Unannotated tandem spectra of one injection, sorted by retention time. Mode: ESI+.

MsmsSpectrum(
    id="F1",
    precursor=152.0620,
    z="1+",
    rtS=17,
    ms2=[(128.987,999),(92.901,843),(124.076,646),(134.060,535),(110.060,448),(96.082,414),(125.159,356),(127.020,355),(54.064,355),(124.022,353)]
)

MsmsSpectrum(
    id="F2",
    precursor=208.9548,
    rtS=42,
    ms2=[(162.994,999),(208.955,516),(186.010,475),(186.061,86),(144.983,40)]
)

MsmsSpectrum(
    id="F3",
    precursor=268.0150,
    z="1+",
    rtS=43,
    ms2=[(244.902,999),(260.017,572),(199.144,389),(242.007,360),(90.977,276),(226.891,257),(67.083,208),(104.108,200),(150.905,188),(55.079,177)]
)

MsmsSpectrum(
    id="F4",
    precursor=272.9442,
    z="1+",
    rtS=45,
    ms2=[(187.058,999),(169.047,284),(96.922,200),(164.921,189),(213.128,153),(213.091,147),(153.149,130),(155.892,122),(140.969,121),(263.915,116)]
)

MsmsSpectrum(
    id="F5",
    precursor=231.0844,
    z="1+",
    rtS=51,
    ms2=[(231.085,999),(203.107,22),(187.103,21),(195.077,18),(213.124,15),(147.014,15),(203.071,14),(213.092,12),(203.117,12),(199.108,11)]
)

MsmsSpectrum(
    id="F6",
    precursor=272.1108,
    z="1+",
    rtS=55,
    ms2=[(272.111,999),(254.100,25),(240.084,25),(254.064,16),(152.071,15),(254.114,13),(60.036,12),(179.944,11),(122.045,10),(97.946,10)]
)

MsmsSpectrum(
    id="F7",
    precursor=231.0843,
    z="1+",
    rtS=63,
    ms2=[(231.085,999),(221.135,29),(172.097,26),(203.071,19),(203.081,19),(195.076,18),(175.039,17),(203.107,15),(189.055,15),(70.066,14)]
)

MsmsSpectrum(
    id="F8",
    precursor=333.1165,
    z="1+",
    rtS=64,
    ms2=[(333.115,999),(187.058,29),(315.155,24),(301.089,14),(201.073,13),(231.134,13),(230.127,11),(315.103,10),(303.332,8),(167.070,8)]
)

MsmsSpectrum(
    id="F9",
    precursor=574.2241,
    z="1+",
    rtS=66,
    ms2=[(347.145,999),(279.098,467),(556.213,463),(164.071,462),(574.223,460),(166.086,336),(538.203,171),(462.186,157),(210.075,148),(180.102,139)]
)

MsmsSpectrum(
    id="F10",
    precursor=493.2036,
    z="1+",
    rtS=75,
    ms2=[(493.203,999),(361.160,202),(347.145,105),(401.156,50),(269.114,48),(328.127,36),(293.114,33),(303.331,27),(244.106,20),(315.119,20)]
)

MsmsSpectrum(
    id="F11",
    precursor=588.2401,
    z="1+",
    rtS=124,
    ms2=[(224.092,999),(222.076,913),(520.193,716),(347.145,605),(588.240,568),(238.107,526),(488.166,251),(552.219,249),(210.076,183),(235.108,165)]
)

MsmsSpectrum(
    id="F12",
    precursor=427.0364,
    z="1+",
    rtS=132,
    ms2=[(427.036,999),(269.113,401),(271.129,170),(299.124,59),(285.109,33),(212.055,28),(244.082,26),(300.131,21),(303.338,21),(253.118,20)]
)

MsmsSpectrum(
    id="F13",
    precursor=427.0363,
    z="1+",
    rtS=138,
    ms2=[(427.036,999),(269.113,433),(271.129,204),(299.124,54),(285.108,36),(300.132,30),(244.082,26),(212.056,25),(283.129,25),(241.118,24)]
)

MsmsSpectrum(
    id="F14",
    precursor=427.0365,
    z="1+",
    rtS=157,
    ms2=[(427.036,999),(269.113,449),(271.129,182),(299.124,75),(285.109,34),(303.340,26),(241.119,24),(212.055,21),(244.082,20),(283.129,19)]
)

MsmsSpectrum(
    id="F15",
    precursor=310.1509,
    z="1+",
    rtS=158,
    ms2=[(310.150,999),(278.124,41),(292.117,18),(292.083,13),(124.112,12),(264.123,11),(236.113,10),(292.154,10),(292.190,8),(264.086,7)]
)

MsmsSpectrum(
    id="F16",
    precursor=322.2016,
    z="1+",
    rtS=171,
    ms2=[(322.202,999),(299.062,50),(304.115,17),(123.105,14),(192.175,14),(276.122,12),(304.083,12),(276.085,10),(304.191,9),(303.333,9)]
)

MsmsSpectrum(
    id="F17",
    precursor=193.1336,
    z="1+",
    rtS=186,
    ms2=[(193.134,999),(147.080,15),(166.061,12),(176.071,11),(175.076,10),(152.095,9),(165.055,9),(140.082,7),(151.087,6),(133.065,6)]
)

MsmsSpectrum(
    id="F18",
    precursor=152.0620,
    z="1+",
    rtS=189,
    ms2=[(124.076,999),(110.060,852),(134.060,326)]
)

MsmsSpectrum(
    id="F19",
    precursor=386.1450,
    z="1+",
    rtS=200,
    ms2=[(303.333,999),(112.863,424),(303.352,388),(342.092,380),(340.090,372),(202.122,360),(178.795,359),(69.017,337),(65.962,310),(50.924,299)]
)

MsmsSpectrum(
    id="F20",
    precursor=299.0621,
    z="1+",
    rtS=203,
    ms2=[(299.062,999),(283.030,87),(281.051,47),(253.086,18),(266.999,17),(267.089,16),(281.115,16),(225.090,15),(282.097,15),(281.081,15)]
)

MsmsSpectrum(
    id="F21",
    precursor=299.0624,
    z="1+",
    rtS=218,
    ms2=[(299.062,999),(283.031,93),(281.051,42),(253.087,29),(271.097,19),(225.092,18),(267.000,15),(239.106,15),(281.116,14),(253.122,13)]
)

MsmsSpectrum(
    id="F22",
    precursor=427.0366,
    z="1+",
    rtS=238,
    ms2=[(427.036,999),(269.113,415),(271.129,206),(299.124,68),(285.109,37),(212.056,24),(244.082,23),(300.132,23),(303.340,21),(241.119,20)]
)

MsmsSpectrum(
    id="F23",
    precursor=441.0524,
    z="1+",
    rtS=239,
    ms2=[(441.052,999),(283.129,421),(285.145,230),(313.139,70),(223.108,34),(299.123,34),(253.119,30),(226.071,29),(258.097,25),(211.072,25)]
)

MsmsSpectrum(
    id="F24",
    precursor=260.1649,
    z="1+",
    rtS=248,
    ms2=[(260.165,999),(232.096,16),(96.081,12),(214.086,9),(232.133,8),(242.118,7),(186.149,7),(242.154,6),(200.070,6),(216.102,6)]
)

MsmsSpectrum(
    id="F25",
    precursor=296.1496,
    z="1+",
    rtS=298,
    ms2=[(296.148,999),(250.144,192),(192.102,89),(165.091,81),(149.096,54),(254.139,51),(208.133,48),(238.107,44),(278.138,43),(191.107,38)]
)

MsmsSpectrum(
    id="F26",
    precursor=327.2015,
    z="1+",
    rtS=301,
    ms2=[(267.101,999),(303.345,799),(281.117,731),(309.147,648),(281.152,646),(222.980,619),(281.081,609),(309.112,598),(197.096,423),(253.121,417)]
)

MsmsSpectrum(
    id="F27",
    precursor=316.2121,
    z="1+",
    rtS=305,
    ms2=[(102.092,999),(316.210,986),(123.117,352),(81.070,71),(62.061,68),(128.107,64),(115.039,62),(184.170,45)]
)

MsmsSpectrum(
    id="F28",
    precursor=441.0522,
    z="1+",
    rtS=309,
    ms2=[(441.052,999),(283.129,400),(285.145,246),(313.140,62),(299.124,40),(223.108,31),(253.118,31),(258.097,28),(314.147,27),(271.093,26)]
)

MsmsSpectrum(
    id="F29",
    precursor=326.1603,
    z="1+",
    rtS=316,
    ms2=[(326.158,999),(280.154,381),(182.154,192),(203.107,107),(308.149,100),(267.166,89),(311.156,86),(252.141,83),(175.112,82),(88.040,79)]
)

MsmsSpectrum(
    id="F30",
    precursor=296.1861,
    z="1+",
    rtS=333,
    ms2=[(296.186,999),(264.123,89),(278.139,57),(222.149,35),(278.103,32),(246.112,27),(278.211,27),(236.164,22),(278.175,22),(250.107,20)]
)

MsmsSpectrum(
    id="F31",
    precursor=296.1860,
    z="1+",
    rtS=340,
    ms2=[(296.186,999),(264.123,315),(278.138,61),(236.128,50),(232.097,49),(204.102,48),(236.165,37),(222.149,32),(218.118,32),(246.113,24)]
)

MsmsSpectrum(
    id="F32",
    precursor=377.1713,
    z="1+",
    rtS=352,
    ms2=[(377.176,999),(345.145,137),(317.150,75),(359.163,28),(359.122,24),(345.111,15),(303.338,14),(331.117,13),(317.115,12),(314.124,12)]
)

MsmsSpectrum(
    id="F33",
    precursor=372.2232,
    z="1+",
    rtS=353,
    ms2=[(219.814,999),(303.328,872),(303.349,572),(223.113,540),(258.088,472),(70.066,451),(326.146,449),(244.143,408),(266.118,388),(298.145,339)]
)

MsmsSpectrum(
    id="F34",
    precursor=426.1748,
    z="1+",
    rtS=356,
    ms2=[(426.172,999),(303.336,247),(408.239,236),(408.164,229),(394.112,196),(408.128,180),(348.108,148),(362.124,146),(366.116,146),(320.112,138)]
)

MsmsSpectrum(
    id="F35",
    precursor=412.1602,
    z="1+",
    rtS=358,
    ms2=[(412.158,999),(380.134,311),(394.149,286),(219.125,282),(366.155,244),(188.038,241),(303.347,232),(362.124,222),(269.008,204),(334.129,201)]
)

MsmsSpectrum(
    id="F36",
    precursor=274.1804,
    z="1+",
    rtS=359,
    ms2=[(274.180,999),(246.111,18),(256.169,17),(214.085,12),(256.097,11),(230.154,11),(256.131,9),(228.102,9),(242.080,8),(186.091,7)]
)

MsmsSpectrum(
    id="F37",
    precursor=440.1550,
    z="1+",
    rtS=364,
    ms2=[(440.154,999),(422.144,297),(422.181,285),(408.196,234),(408.128,209),(376.140,197),(390.118,182),(362.123,181),(422.218,163),(207.076,152)]
)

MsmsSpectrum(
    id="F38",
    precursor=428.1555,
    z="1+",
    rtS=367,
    ms2=[(410.176,999),(303.342,735),(215.107,636),(350.123,625),(400.150,611),(410.134,535),(396.157,522),(384.153,490),(340.153,482),(102.056,481)]
)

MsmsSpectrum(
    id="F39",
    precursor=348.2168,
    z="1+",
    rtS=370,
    ms2=[(348.215,999),(288.122,31),(330.130,27),(316.116,25),(330.166,17),(302.137,16),(302.102,16),(320.148,16),(260.127,13),(316.080,12)]
)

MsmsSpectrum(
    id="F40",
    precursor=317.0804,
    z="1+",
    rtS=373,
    ms2=[(271.095,999),(271.132,926),(243.102,878),(257.080,773),(257.116,765),(285.089,743),(229.086,708),(211.112,528),(299.128,508),(201.092,507)]
)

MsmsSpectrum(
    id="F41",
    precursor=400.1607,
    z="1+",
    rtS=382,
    ms2=[(219.743,999),(98.061,872),(182.118,704),(303.330,700),(382.131,667),(382.144,665),(382.096,645),(368.133,645),(354.136,632),(340.120,612)]
)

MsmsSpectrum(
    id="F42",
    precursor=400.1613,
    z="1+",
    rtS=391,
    ms2=[(82.066,999),(354.138,889),(382.131,784),(340.121,649),(354.176,626),(368.131,598),(326.143,579),(179.071,568),(303.334,561),(383.160,554)]
)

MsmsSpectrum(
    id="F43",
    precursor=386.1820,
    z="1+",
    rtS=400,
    ms2=[(340.121,999),(368.117,988),(326.142,967),(70.066,935),(146.118,893),(326.107,889),(368.154,875),(312.127,855),(340.162,791),(358.167,617)]
)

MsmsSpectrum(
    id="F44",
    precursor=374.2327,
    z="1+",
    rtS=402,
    ms2=[(374.232,999),(356.151,24),(328.152,14),(328.118,13),(356.113,13),(314.140,12),(314.101,11),(356.186,10),(342.135,9),(342.097,8)]
)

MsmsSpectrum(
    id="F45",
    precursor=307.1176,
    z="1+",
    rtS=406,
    ms2=[(307.116,999),(247.096,250),(247.110,194),(201.091,192),(261.112,190),(279.137,190),(275.104,185),(219.101,176),(289.121,172),(279.102,171)]
)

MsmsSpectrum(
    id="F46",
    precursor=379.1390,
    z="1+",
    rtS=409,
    ms2=[(379.138,999),(347.162,193),(347.128,168),(361.129,148),(319.130,143),(213.091,131),(361.176,120),(255.102,108),(231.102,103),(333.133,98)]
)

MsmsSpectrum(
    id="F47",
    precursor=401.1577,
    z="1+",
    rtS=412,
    ms2=[(355.153,999),(355.117,963),(383.147,756),(341.140,748),(341.099,743),(281.117,717),(267.102,716),(295.132,660),(327.120,603),(383.114,597)]
)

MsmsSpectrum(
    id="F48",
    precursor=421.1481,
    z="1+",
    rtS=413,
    ms2=[(421.150,999),(389.134,122),(403.148,98),(303.345,98),(389.170,97),(255.101,70),(375.156,68),(301.107,66),(269.117,62),(361.128,61)]
)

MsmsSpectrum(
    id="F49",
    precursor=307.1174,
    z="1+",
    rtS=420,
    ms2=[(307.117,999),(247.097,239),(261.112,201),(279.138,170),(201.091,169),(247.110,165),(279.102,151),(173.096,138),(289.121,130),(233.081,125)]
)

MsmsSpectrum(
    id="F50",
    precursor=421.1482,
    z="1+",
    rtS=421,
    ms2=[(421.150,999),(403.145,112),(303.339,95),(389.133,94),(343.117,81),(269.081,80),(389.170,78),(375.145,62),(283.096,60),(255.101,58)]
)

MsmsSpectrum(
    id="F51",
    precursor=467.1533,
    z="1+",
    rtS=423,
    ms2=[(467.150,999),(435.179,164),(303.328,161),(303.349,110),(217.087,108),(449.197,102),(421.163,97),(389.136,93),(417.168,86),(407.182,84)]
)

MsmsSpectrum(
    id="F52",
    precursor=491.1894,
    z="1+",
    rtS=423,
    ms2=[(491.196,999),(459.176,185),(303.333,161),(473.186,148),(399.148,98),(473.148,94),(109.065,87),(459.133,86),(135.081,78),(291.101,78)]
)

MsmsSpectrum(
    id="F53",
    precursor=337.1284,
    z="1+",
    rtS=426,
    ms2=[(337.126,999),(277.122,274),(291.139,196),(291.122,193),(319.132,175),(217.086,166),(277.104,155),(263.142,143),(231.102,143),(309.148,143)]
)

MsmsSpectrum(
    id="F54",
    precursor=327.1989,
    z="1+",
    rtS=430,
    ms2=[(327.195,999),(267.101,867),(281.117,685),(239.107,684),(267.138,650),(281.153,521),(253.122,517),(299.127,478),(309.112,428),(211.112,396)]
)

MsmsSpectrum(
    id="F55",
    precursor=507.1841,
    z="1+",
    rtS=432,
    ms2=[(507.189,999),(489.181,173),(303.346,167),(218.236,143),(218.223,107),(489.222,94),(475.171,81),(175.076,71),(303.325,71),(457.157,69)]
)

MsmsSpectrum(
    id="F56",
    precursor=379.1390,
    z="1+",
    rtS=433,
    ms2=[(379.138,999),(347.129,120),(319.132,99),(333.133,85),(255.101,85),(301.105,84),(273.111,84),(213.090,79),(347.161,75),(315.123,73)]
)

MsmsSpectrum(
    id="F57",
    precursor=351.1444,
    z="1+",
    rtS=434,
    ms2=[(351.143,999),(279.946,475),(290.962,358),(291.102,200),(277.122,194),(291.138,185),(245.118,178),(291.122,176),(273.112,154),(319.134,151)]
)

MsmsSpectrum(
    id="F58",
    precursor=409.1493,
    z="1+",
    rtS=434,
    ms2=[(409.148,999),(303.340,146),(377.136,132),(335.127,100),(391.152,98),(331.118,94),(377.172,83),(289.108,79),(321.149,74),(243.102,70)]
)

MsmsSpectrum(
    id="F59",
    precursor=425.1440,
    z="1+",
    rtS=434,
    ms2=[(425.139,999),(379.155,170),(291.138,143),(393.168,128),(201.091,127),(407.185,127),(319.134,114),(177.092,112),(379.117,111),(365.139,107)]
)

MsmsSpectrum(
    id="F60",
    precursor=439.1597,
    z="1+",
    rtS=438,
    ms2=[(439.157,999),(379.152,245),(303.329,155),(187.075,144),(421.201,142),(319.134,140),(411.180,130),(303.349,130),(211.075,112),(251.107,110)]
)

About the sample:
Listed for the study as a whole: Synechococcus, environmental samples
Mass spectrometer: Orbitrap QExactive HF
Preparation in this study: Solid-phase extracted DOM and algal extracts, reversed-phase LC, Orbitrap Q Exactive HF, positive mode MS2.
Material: marine DOM
Dataset: DOM Interlab-LCMS 2021 - lab15
MassIVE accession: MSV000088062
